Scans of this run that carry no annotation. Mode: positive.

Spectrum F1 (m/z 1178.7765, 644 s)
158.966,27;
200.950,9;
226.953,100;
362.920,55;
430.845,15;
430.913,95;
431.891,10;
498.904,62;
566.893,32;
634.876,27;
702.832,15;
702.863,18;
770.853,16;
838.830,11

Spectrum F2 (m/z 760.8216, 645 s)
135.010,6;
158.963,14;
184.080,8;
200.953,16;
216.920,35;
218.920,16;
226.951,100;
227.949,5;
270.980,11;
336.922,8;
352.900,21;
362.898,6;
362.927,12;
420.877,6

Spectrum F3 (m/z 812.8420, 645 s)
135.002,30;
158.965,16;
200.952,100;
218.919,10;
226.950,70;
243.944,8;
270.941,13;
270.977,43;
336.929,34;
362.943,18;
404.911,16;
406.936,9;
472.903,25;
515.892,9

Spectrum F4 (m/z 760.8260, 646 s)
134.993,5;
158.965,21;
184.075,8;
200.954,35;
216.926,65;
218.920,29;
226.955,100;
270.973,11;
286.897,7;
294.942,14;
336.921,7;
352.908,17;
353.918,8;
420.876,6

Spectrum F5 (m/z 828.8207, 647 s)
158.967,21;
200.937,7;
216.927,27;
218.918,14;
226.951,100;
270.982,7;
294.924,7;
336.923,6;
352.898,20;
362.921,16;
420.888,16;
422.884,6;
430.916,10;
488.880,9

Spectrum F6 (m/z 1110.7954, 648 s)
158.966,18;
226.954,100;
294.934,11;
327.228,6;
362.925,69;
404.914,8;
430.916,94;
431.922,7;
498.902,23;
566.896,27;
634.875,20;
702.875,13;
770.860,11;
838.854,8

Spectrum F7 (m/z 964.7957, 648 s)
158.968,12;
200.957,13;
216.923,18;
218.920,7;
226.953,100;
294.940,11;
336.927,7;
352.895,13;
362.895,6;
362.927,12;
420.893,19;
430.891,10;
430.923,15;
488.876,7

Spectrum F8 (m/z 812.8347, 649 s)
135.003,22;
158.963,16;
200.953,100;
226.955,75;
269.998,15;
270.979,52;
294.934,11;
336.926,52;
352.906,14;
362.922,18;
404.921,28;
406.955,11;
430.916,23;
474.942,13

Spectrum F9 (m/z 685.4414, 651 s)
140.982,16;
158.964,36;
200.957,30;
206.976,12;
218.891,18;
218.927,14;
226.953,100;
227.950,12;
244.936,16;
280.976,13;
336.932,12;
362.834,14;
430.901,14;
619.539,12

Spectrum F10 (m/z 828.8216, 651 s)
158.967,20;
200.957,15;
216.926,38;
218.922,10;
226.952,100;
270.977,9;
285.005,8;
294.937,15;
336.927,16;
352.881,16;
362.937,18;
420.881,18;
422.877,15;
430.920,13

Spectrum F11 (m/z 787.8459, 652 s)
124.088,9;
158.961,29;
184.076,12;
200.952,20;
226.949,100;
242.944,9;
243.940,18;
250.259,8;
270.982,8;
310.921,15;
336.930,12;
362.928,16;
378.911,9;
447.898,11

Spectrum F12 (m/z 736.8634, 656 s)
158.962,22;
200.953,12;
226.951,100;
227.956,10;
228.954,4;
270.986,4;
294.938,15;
352.879,4;
362.929,15;
430.887,12;
430.912,17;
464.874,4;
498.899,6;
566.872,4

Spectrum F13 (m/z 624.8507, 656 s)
158.963,20;
200.957,13;
216.922,28;
218.922,12;
226.948,60;
227.953,6;
340.355,8;
455.978,7;
475.987,7;
477.994,11;
540.020,14;
558.018,7;
622.032,100;
623.029,23

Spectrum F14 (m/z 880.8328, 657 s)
135.001,12;
158.961,12;
200.953,56;
226.953,100;
243.942,11;
270.976,40;
294.939,8;
336.920,53;
362.925,16;
404.909,24;
430.855,9;
430.925,7;
472.887,11;
474.944,13

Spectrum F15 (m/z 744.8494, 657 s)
135.007,18;
158.966,13;
162.049,8;
200.911,10;
200.955,100;
216.929,5;
226.950,41;
269.993,6;
270.976,26;
336.885,8;
336.930,26;
362.913,7;
404.912,10;
406.944,5

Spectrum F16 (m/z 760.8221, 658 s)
158.967,24;
184.075,7;
200.954,15;
216.924,29;
217.936,5;
218.922,6;
226.954,100;
270.971,12;
284.914,6;
294.941,9;
336.928,8;
352.893,8;
362.914,8;
420.871,8

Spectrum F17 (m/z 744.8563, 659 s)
135.003,14;
158.962,17;
200.952,100;
201.957,6;
216.920,5;
226.954,23;
243.947,6;
269.998,8;
270.937,6;
270.975,22;
336.929,20;
362.933,4;
404.907,12;
472.907,6

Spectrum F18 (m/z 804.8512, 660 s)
158.968,20;
200.949,13;
226.954,100;
243.948,5;
265.959,3;
270.972,4;
294.935,6;
326.900,3;
336.939,3;
362.919,18;
394.881,5;
396.835,3;
430.913,12;
498.904,4

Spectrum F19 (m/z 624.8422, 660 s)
158.966,15;
200.954,12;
216.926,22;
218.921,6;
226.954,29;
227.946,5;
393.977,5;
413.981,5;
455.984,7;
540.009,19;
541.008,6;
621.908,5;
622.030,100;
623.034,18

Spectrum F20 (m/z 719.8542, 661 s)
135.009,9;
158.965,33;
175.042,9;
200.953,30;
226.950,100;
243.939,21;
244.976,13;
270.981,16;
294.941,7;
312.039,9;
336.927,13;
362.934,11;
378.908,7;
717.634,7

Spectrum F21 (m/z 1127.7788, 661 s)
158.966,23;
226.950,100;
270.976,8;
294.933,11;
362.922,35;
378.918,7;
430.874,12;
430.905,29;
447.910,17;
498.901,14;
515.898,12;
598.850,6;
634.892,17;
651.856,10

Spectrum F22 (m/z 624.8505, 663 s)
158.962,21;
200.949,13;
216.926,23;
218.920,13;
226.952,29;
340.359,7;
393.972,11;
475.986,7;
539.997,20;
541.002,8;
558.024,9;
621.917,12;
622.024,100;
623.037,18

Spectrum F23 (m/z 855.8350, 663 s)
135.000,8;
158.964,15;
200.950,9;
226.951,100;
243.910,7;
243.937,11;
294.944,10;
312.047,7;
362.932,16;
378.917,8;
379.908,13;
380.973,7;
430.914,26;
447.849,6

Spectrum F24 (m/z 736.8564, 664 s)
158.965,11;
200.952,20;
216.921,5;
226.955,100;
227.952,5;
243.945,3;
270.980,9;
294.910,4;
294.943,8;
336.927,7;
362.927,26;
430.910,21;
498.899,5;
634.857,3

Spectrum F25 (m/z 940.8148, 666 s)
158.937,4;
158.963,10;
200.951,11;
226.953,100;
227.952,5;
270.979,10;
294.940,10;
301.223,5;
336.926,6;
362.851,5;
362.922,26;
430.915,22;
566.895,6;
634.875,4

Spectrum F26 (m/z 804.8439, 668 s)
158.967,6;
226.951,100;
227.949,5;
270.976,8;
294.904,4;
294.937,13;
326.955,5;
362.849,4;
362.926,36;
392.927,5;
430.914,23;
498.852,4;
498.902,8;
566.899,4

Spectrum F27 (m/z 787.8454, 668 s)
134.991,10;
158.967,31;
200.956,30;
226.883,9;
226.953,100;
242.925,10;
243.942,27;
270.980,9;
294.938,13;
312.025,12;
336.932,16;
362.924,15;
379.912,14;
784.722,9

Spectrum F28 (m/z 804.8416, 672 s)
158.965,6;
200.953,13;
226.950,100;
270.982,11;
294.913,8;
294.937,9;
362.872,6;
362.928,20;
363.932,5;
393.898,4;
430.914,21;
463.930,4;
465.223,5;
498.886,10

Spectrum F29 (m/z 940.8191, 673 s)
158.967,15;
226.952,100;
227.958,9;
270.963,8;
270.992,7;
362.924,59;
430.913,57;
447.912,9;
460.864,8;
498.889,17;
530.855,6;
566.900,11;
634.816,10;
634.877,11

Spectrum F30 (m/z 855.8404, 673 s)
107.971,8;
158.965,40;
226.953,100;
243.939,8;
270.991,17;
294.937,16;
311.931,17;
312.041,15;
336.919,12;
362.929,25;
378.909,14;
379.904,9;
430.901,9;
447.897,10

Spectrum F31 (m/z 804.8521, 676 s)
158.965,17;
200.950,7;
226.952,100;
227.952,7;
256.966,5;
270.981,8;
294.929,15;
362.924,37;
396.919,5;
430.915,36;
437.206,5;
498.902,13;
566.889,7;
634.881,7

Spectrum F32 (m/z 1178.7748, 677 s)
158.963,18;
226.951,100;
294.946,28;
362.929,65;
430.845,17;
430.912,95;
437.191,10;
498.896,62;
566.884,61;
634.889,36;
702.874,34;
703.833,10;
770.847,28;
838.842,21

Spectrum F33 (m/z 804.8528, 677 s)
158.966,16;
200.948,4;
226.953,100;
227.953,4;
243.943,6;
270.987,6;
294.936,14;
336.922,4;
362.806,5;
362.857,6;
362.918,24;
430.917,24;
464.901,5;
702.850,5

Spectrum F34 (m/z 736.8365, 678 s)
158.966,6;
200.955,8;
216.932,3;
226.949,100;
270.986,7;
294.938,11;
362.929,27;
363.886,3;
430.826,3;
430.855,5;
430.917,10;
498.862,3;
498.901,6;
566.874,3

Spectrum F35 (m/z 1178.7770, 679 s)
158.961,22;
226.951,100;
227.957,15;
294.938,17;
362.926,55;
430.917,62;
498.899,49;
566.884,32;
567.888,13;
634.874,45;
702.810,13;
702.866,26;
770.782,11;
770.856,21

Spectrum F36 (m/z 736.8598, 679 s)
135.012,3;
158.964,18;
200.954,5;
226.908,7;
226.950,100;
227.949,4;
270.983,4;
294.940,7;
362.908,12;
430.913,17;
498.904,6;
530.850,4;
566.885,8;
634.873,5

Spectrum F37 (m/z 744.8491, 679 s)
134.999,22;
158.970,14;
200.954,100;
226.949,59;
269.995,8;
270.976,85;
272.983,8;
294.933,13;
336.925,51;
362.925,11;
404.910,26;
406.918,11;
472.904,9;
474.948,13

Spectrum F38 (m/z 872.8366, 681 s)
158.965,24;
226.951,100;
227.959,9;
294.941,18;
362.856,9;
362.925,71;
430.859,11;
430.918,63;
433.997,9;
498.882,13;
498.901,15;
566.890,14;
600.976,8;
770.856,15

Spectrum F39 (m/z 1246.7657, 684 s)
158.967,10;
226.953,100;
336.926,8;
362.920,47;
430.915,73;
498.883,27;
566.819,10;
566.891,41;
634.876,26;
702.856,38;
770.854,17;
838.849,15;
906.785,9;
974.822,13

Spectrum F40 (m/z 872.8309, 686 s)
158.943,6;
158.970,12;
226.953,100;
243.944,8;
270.979,14;
294.934,22;
362.897,18;
362.929,32;
430.911,37;
462.855,7;
498.884,12;
566.824,6;
566.888,10;
634.897,10

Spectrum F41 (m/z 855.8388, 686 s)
158.969,14;
200.955,19;
226.950,100;
243.945,17;
270.981,12;
294.943,9;
310.933,11;
312.045,14;
312.981,9;
362.920,11;
379.923,8;
430.922,15;
447.907,8;
462.894,7

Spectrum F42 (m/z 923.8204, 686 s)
135.006,7;
158.967,19;
226.952,100;
243.940,7;
294.943,9;
311.013,9;
362.924,15;
379.920,8;
430.919,25;
447.903,18;
448.941,6;
498.904,8;
515.890,7;
583.901,6

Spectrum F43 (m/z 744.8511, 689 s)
135.007,20;
158.968,27;
200.894,6;
200.954,100;
201.963,5;
226.950,41;
243.008,5;
265.957,8;
268.962,6;
270.978,65;
336.931,25;
338.963,5;
362.932,11;
406.952,6

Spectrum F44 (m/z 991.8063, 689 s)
158.963,7;
200.949,6;
226.955,100;
270.984,8;
294.932,12;
311.917,6;
312.052,6;
362.923,25;
379.913,10;
430.911,11;
447.904,20;
515.897,7;
566.888,9;
651.840,7

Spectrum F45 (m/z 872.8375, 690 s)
158.966,25;
226.950,100;
227.957,8;
270.967,8;
294.940,16;
336.935,8;
362.929,56;
430.852,14;
430.914,38;
498.911,16;
566.856,10;
566.884,12;
634.841,7;
702.867,7

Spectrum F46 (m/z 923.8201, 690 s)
135.010,7;
158.966,30;
226.955,100;
243.940,21;
270.979,13;
294.943,10;
312.020,7;
312.045,9;
362.935,22;
379.911,11;
430.917,28;
447.874,8;
447.903,10;
608.911,7

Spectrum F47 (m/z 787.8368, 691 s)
107.966,7;
158.967,30;
175.037,6;
176.065,6;
200.961,8;
226.954,100;
227.952,7;
228.956,7;
243.875,7;
243.934,11;
294.932,7;
362.924,10;
430.908,10;
447.901,7

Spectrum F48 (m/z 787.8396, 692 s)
158.966,16;
200.931,5;
226.953,100;
227.957,5;
243.902,5;
243.941,19;
311.931,5;
312.984,7;
315.007,5;
362.930,15;
404.894,5;
430.926,5;
447.910,7;
785.714,5

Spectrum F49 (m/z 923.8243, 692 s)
158.959,12;
200.951,9;
226.952,100;
270.986,11;
294.941,21;
310.932,11;
311.006,8;
362.903,17;
362.927,34;
379.917,14;
430.905,16;
447.906,24;
498.906,11;
583.867,9

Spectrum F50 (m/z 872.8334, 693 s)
158.965,23;
226.911,6;
226.952,100;
227.957,6;
270.983,6;
294.945,14;
362.920,20;
363.924,5;
379.913,6;
430.913,18;
431.930,5;
498.909,8;
566.891,7;
702.845,5

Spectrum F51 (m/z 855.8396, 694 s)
135.000,16;
158.966,21;
200.952,18;
226.916,18;
226.949,100;
228.957,9;
243.944,43;
270.964,12;
294.936,11;
312.041,10;
362.933,16;
379.925,12;
430.920,20;
447.920,11

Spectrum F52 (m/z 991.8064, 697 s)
135.002,7;
158.967,8;
200.950,7;
226.949,100;
243.932,10;
270.974,8;
294.929,6;
362.924,26;
379.912,6;
430.913,36;
447.884,12;
448.904,9;
498.901,8;
515.886,8

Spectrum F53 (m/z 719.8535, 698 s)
135.003,9;
158.966,39;
175.034,8;
175.953,9;
176.066,9;
200.951,12;
226.952,100;
227.961,10;
243.927,23;
243.947,18;
244.979,8;
294.950,8;
362.913,10;
439.201,7

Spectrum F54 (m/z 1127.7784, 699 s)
226.952,100;
270.979,9;
294.933,10;
312.038,10;
362.867,10;
362.926,29;
379.925,9;
430.915,33;
447.877,10;
447.912,12;
498.898,17;
566.894,9;
583.883,17;
634.888,9

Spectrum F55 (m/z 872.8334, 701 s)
158.965,14;
200.952,5;
226.919,12;
226.951,100;
294.945,10;
362.926,41;
363.927,4;
430.908,25;
431.915,7;
437.181,5;
498.915,12;
566.889,10;
702.859,8;
770.860,9

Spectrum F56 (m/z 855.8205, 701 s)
158.967,20;
200.955,16;
226.953,100;
243.921,7;
243.945,14;
294.934,7;
312.041,11;
315.023,7;
362.925,15;
379.912,12;
380.953,6;
430.903,8;
447.896,11;
566.904,7

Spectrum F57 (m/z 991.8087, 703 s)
158.966,25;
200.950,11;
226.953,100;
243.939,19;
270.975,9;
294.938,7;
362.915,22;
430.915,21;
447.873,13;
447.904,25;
472.901,7;
498.907,11;
515.869,6;
583.887,8

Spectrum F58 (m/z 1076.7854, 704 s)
158.966,11;
226.953,100;
294.935,12;
362.923,32;
380.938,7;
430.865,14;
430.909,45;
431.912,9;
498.889,13;
566.882,10;
567.897,9;
598.852,10;
634.876,17;
702.854,10

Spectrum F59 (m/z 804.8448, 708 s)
135.007,9;
158.966,28;
226.892,7;
226.950,100;
227.963,10;
270.986,8;
294.942,11;
336.935,7;
362.861,7;
362.925,31;
363.927,6;
430.913,32;
498.910,6;
634.909,7

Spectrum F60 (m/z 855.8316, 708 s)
158.963,31;
200.954,7;
226.951,100;
243.945,14;
276.931,8;
294.941,13;
312.040,7;
362.924,17;
379.917,10;
430.886,9;
430.917,13;
447.903,9;
498.881,7;
540.888,7

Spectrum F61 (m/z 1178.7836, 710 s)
158.964,13;
226.955,88;
294.951,9;
362.928,48;
430.911,100;
498.903,50;
566.891,54;
567.893,11;
634.867,28;
702.840,18;
702.877,28;
703.853,10;
770.853,14;
838.830,14

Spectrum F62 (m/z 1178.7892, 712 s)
158.967,23;
226.955,90;
294.949,22;
362.928,51;
430.908,100;
498.909,47;
566.887,40;
567.899,13;
634.867,29;
702.826,17;
702.890,32;
770.844,15;
770.879,14;
838.830,20

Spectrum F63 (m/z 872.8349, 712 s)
158.965,18;
226.952,100;
227.956,7;
270.969,8;
270.993,10;
294.937,18;
298.019,7;
362.929,47;
430.914,25;
464.893,10;
498.896,10;
499.905,8;
566.894,8;
567.905,7

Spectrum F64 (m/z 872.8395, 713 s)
158.963,18;
226.951,100;
270.968,10;
294.938,16;
336.930,5;
362.847,7;
362.878,8;
362.924,41;
430.908,37;
498.904,13;
499.888,6;
566.910,9;
771.853,5;
838.825,6

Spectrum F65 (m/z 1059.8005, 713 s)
158.969,11;
226.953,100;
270.976,19;
294.931,11;
313.032,9;
362.909,11;
362.931,23;
379.920,11;
406.950,9;
430.916,37;
447.895,16;
498.909,11;
515.896,18;
583.862,13

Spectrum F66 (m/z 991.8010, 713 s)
158.968,22;
176.056,6;
226.951,100;
243.946,11;
294.937,10;
312.042,8;
362.934,25;
379.917,12;
430.878,13;
430.914,22;
447.912,11;
498.889,7;
515.888,9;
566.903,8

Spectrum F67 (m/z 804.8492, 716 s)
158.946,5;
158.967,18;
200.955,6;
226.952,100;
227.956,5;
294.927,10;
297.992,4;
362.932,18;
430.903,11;
435.170,4;
498.908,8;
532.983,4;
566.900,5;
634.868,5

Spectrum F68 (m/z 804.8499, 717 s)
158.965,12;
226.954,100;
265.969,4;
270.975,9;
294.944,11;
362.883,10;
362.930,35;
363.939,4;
430.915,29;
465.190,4;
498.912,10;
499.928,5;
566.834,5;
566.888,12

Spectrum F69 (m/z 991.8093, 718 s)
174.951,7;
200.952,8;
226.955,100;
243.941,24;
294.931,10;
312.043,9;
362.927,26;
379.923,12;
430.862,8;
430.915,26;
447.868,8;
447.908,13;
515.884,9;
583.889,9

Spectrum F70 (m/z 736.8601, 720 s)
158.966,19;
200.949,4;
226.951,100;
227.924,4;
243.948,6;
256.970,4;
294.898,4;
294.939,14;
326.952,4;
362.927,30;
363.920,6;
430.917,19;
498.907,4;
566.905,4

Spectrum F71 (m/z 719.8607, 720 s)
135.005,8;
148.031,8;
158.966,35;
226.953,100;
243.946,32;
244.981,12;
247.098,6;
270.997,7;
294.946,7;
311.009,7;
311.931,6;
312.048,8;
362.924,11;
472.878,5

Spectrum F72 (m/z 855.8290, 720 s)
158.965,27;
175.039,6;
200.952,10;
226.953,100;
243.944,27;
270.967,7;
294.934,7;
311.932,8;
312.038,6;
336.927,7;
362.927,28;
379.920,12;
430.909,12;
447.911,11

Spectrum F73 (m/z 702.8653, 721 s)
158.966,23;
226.953,100;
227.955,4;
294.944,6;
362.929,13;
430.915,2

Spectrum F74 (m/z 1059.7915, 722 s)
158.968,22;
226.951,100;
270.983,10;
294.943,8;
315.013,7;
362.927,30;
379.923,8;
430.897,18;
447.904,24;
498.904,14;
512.920,8;
583.837,8;
583.880,15;
651.894,8

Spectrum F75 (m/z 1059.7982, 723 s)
200.957,8;
226.952,100;
270.974,14;
294.938,13;
362.927,25;
363.900,8;
430.911,50;
447.906,20;
498.887,8;
498.911,11;
515.877,8;
566.894,8;
583.876,12;
651.866,10

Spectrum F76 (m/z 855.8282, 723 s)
158.966,25;
174.986,6;
200.952,14;
216.929,7;
226.953,100;
243.941,28;
294.946,9;
298.022,8;
311.919,7;
362.923,31;
379.909,12;
430.911,24;
438.188,6;
447.900,7

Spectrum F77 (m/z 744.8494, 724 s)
135.002,10;
158.964,15;
200.952,100;
226.953,47;
265.958,11;
268.942,12;
270.975,53;
271.987,6;
294.934,6;
336.926,37;
362.914,7;
404.909,33;
405.915,8;
472.898,8

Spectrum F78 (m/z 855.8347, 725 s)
158.965,19;
226.952,100;
227.958,6;
243.919,5;
243.944,14;
244.986,6;
270.976,6;
294.939,8;
311.929,5;
362.930,10;
379.894,6;
379.924,10;
430.876,5;
447.912,8

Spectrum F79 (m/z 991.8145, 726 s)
158.968,20;
200.953,14;
216.917,9;
226.954,100;
243.945,16;
270.974,9;
362.924,22;
379.916,13;
430.894,10;
430.926,12;
446.904,9;
447.900,18;
498.913,9;
583.883,12

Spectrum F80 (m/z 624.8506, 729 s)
158.968,6;
200.954,21;
216.923,12;
226.950,17;
287.949,6;
311.954,5;
393.973,8;
455.988,8;
477.996,9;
540.004,14;
558.021,7;
621.916,8;
622.030,100;
623.026,24

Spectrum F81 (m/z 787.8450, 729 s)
135.003,7;
158.964,18;
174.961,7;
175.956,7;
184.075,30;
200.942,10;
201.963,7;
226.952,100;
243.946,39;
311.934,8;
362.917,8;
378.888,7;
378.921,11;
447.904,13

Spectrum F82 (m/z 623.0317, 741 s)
289.944,13;
331.957,12;
393.976,20;
413.969,16;
415.970,19;
455.994,18;
475.990,26;
477.983,41;
478.996,9;
540.006,98;
540.999,11;
541.029,10;
558.019,36;
623.034,100

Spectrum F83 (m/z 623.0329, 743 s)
331.958,16;
351.951,15;
353.963,10;
393.973,29;
413.979,16;
415.973,19;
455.990,33;
475.993,28;
477.986,52;
478.990,11;
540.006,100;
541.013,19;
558.020,42;
623.033,99

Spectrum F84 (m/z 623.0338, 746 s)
289.943,10;
331.952,15;
351.961,11;
353.959,10;
393.970,27;
413.974,13;
415.974,11;
455.988,18;
475.991,23;
477.991,44;
540.008,97;
541.004,14;
558.013,38;
623.030,100

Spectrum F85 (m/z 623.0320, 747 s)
289.949,10;
331.956,14;
353.952,10;
393.974,27;
413.977,17;
415.966,22;
455.987,31;
457.983,10;
475.995,29;
477.989,48;
540.006,100;
541.006,17;
558.020,39;
623.033,98

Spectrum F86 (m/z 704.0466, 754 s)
140.067,5;
409.291,5;
495.071,5;
539.993,6;
578.814,5;
622.036,7;
643.896,11;
643.935,19;
644.014,100;
645.008,16

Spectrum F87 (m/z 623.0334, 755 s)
289.944,8;
331.953,11;
351.959,10;
393.971,25;
413.976,11;
415.974,15;
455.984,22;
457.985,7;
475.991,22;
477.987,41;
540.006,100;
541.008,8;
558.020,29;
623.031,86

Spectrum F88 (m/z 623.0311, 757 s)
289.944,11;
331.957,15;
351.956,9;
393.972,26;
413.974,16;
415.970,13;
455.986,18;
457.979,7;
475.993,22;
477.992,43;
540.008,100;
541.010,11;
558.021,34;
623.033,97

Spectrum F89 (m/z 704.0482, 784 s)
416.995,6;
440.751,5;
602.026,12;
622.036,7;
644.003,100;
644.383,6;
644.967,11;
645.013,16

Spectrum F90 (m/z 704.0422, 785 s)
291.027,5;
622.033,12;
643.867,13;
644.008,100;
644.960,8;
645.019,22

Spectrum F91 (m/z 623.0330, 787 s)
289.947,9;
331.951,12;
351.963,10;
393.971,26;
413.977,17;
415.973,15;
455.987,21;
457.984,7;
475.997,26;
477.988,41;
540.006,100;
541.011,11;
558.017,32;
623.030,93

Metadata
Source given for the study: animalia
Instrument: maXis
Preparation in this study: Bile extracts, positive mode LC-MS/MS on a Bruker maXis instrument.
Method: positive mode LC-MS/MS, maXis
Material: bile
Project: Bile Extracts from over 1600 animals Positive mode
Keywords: Bile Acids, Animals, Bile Salts
Accession: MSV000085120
